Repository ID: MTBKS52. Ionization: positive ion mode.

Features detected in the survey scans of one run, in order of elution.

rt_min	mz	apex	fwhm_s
3.59	680.060	2.6e1	4
3.59	156.967	1.4e1	4
3.59	615.145	1.0e1	4
3.60	607.607	4.5e1	3
3.60	597.145	4.2e1	4
3.60	604.145	3.8e1	4
3.60	1216.217	3.5e1	3
3.60	924.628	2.2e1	2
3.60	349.180	1.6e1	4
3.60	733.051	1.1e1	3
3.61	1184.281	2.4e1	2
3.62	318.040	1.3e1	4
3.63	693.082	3.6e1	4
3.64	438.185	3.7e1	8
3.65	177.057	5.3e1	3
3.66	186.955	2.6e1	5
3.67	449.105	4.7e1	5
3.67	114.974	1.1e1	4
3.68	128.952	5.3e1	67
3.68	191.141	2.5e1	4
3.69	145.931	1.9e1	5
3.70	773.210	2.9e1	2
3.70	263.145	1.6e1	4
3.70	147.046	1.2e1	4
3.70	110.017	1.1e1	11
3.72	437.202	3.7e1	3
3.74	169.983	1.2e1	5
3.75	186.960	3.4e1	17
3.75	667.850	1.8e1	3
3.75	115.968	1.4e1	7
3.76	154.993	1.1e1	4
3.76	100.508	1.0e1	9
3.77	111.987	1.4e1	6
3.78	408.180	3.6e1	3
3.78	743.209	3.0e1	3
3.78	114.975	1.3e1	6
3.80	604.133	4.8e1	6
3.80	608.611	3.3e1	4
3.80	171.990	1.0e1	9
3.81	607.600	4.7e1	6
3.81	1183.288	4.6e1	4
3.81	614.147	4.3e1	6
3.81	293.112	4.2e1	4
3.81	681.065	3.8e1	4
3.81	732.033	1.0e1	5
3.81	675.084	2.3e1	4
3.81	423.189	2.0e1	4
3.81	318.208	1.2e1	2
3.83	634.560	2.0e1	3
3.84	393.205	2.5e1	3
3.85	610.099	1.2e1	4
3.85	143.957	1.0e1	10
3.86	607.610	4.3e1	4
3.86	318.034	1.9e1	4
3.86	1163.317	4.6e1	2
3.86	338.547	3.7e1	5
3.86	1217.221	3.0e1	3
3.86	407.167	1.6e1	4
3.86	635.563	1.0e1	6
3.87	601.112	2.4e1	2
3.87	114.970	1.1e1	7
3.87	582.342	1.1e1	4
3.88	1167.272	2.8e1	3
3.88	561.195	1.1e1	2
3.88	626.039	1.0e1	2
3.88	112.959	1.0e1	4
3.89	592.616	1.9e1	2
3.90	588.144	3.1e1	3
3.91	463.183	2.6e1	3
3.91	215.076	2.0e1	3
3.92	627.159	4.8e1	3
3.92	209.154	3.9e1	3
3.92	615.367	2.6e1	4
3.93	1243.304	5.5e1	3
3.93	333.040	3.7e1	3
3.93	662.070	2.1e1	3
3.93	645.174	1.9e1	4
3.93	628.172	1.6e1	3
3.93	448.100	1.5e1	3
3.94	447.090	2.7e1	3
3.94	663.084	2.6e1	4
3.97	757.216	5.2e1	3
3.97	145.928	1.1e1	2
3.97	115.962	1.3e1	13
3.98	186.958	3.9e1	3
3.98	175.151	3.3e1	3
3.98	112.017	1.3e1	5
3.99	100.507	1.0e1	9
4.01	337.057	3.4e1	4
4.01	154.988	1.1e1	3
4.01	378.163	1.0e1	3
4.02	191.145	2.4e1	3
4.03	653.311	4.8e1	3
4.03	111.019	4.5e1	11
4.03	357.117	2.2e1	5
4.03	272.113	1.9e1	3
4.03	561.037	1.7e1	3
4.03	653.798	1.6e1	3
4.04	660.800	2.9e1	2
4.04	432.280	2.6e1	3
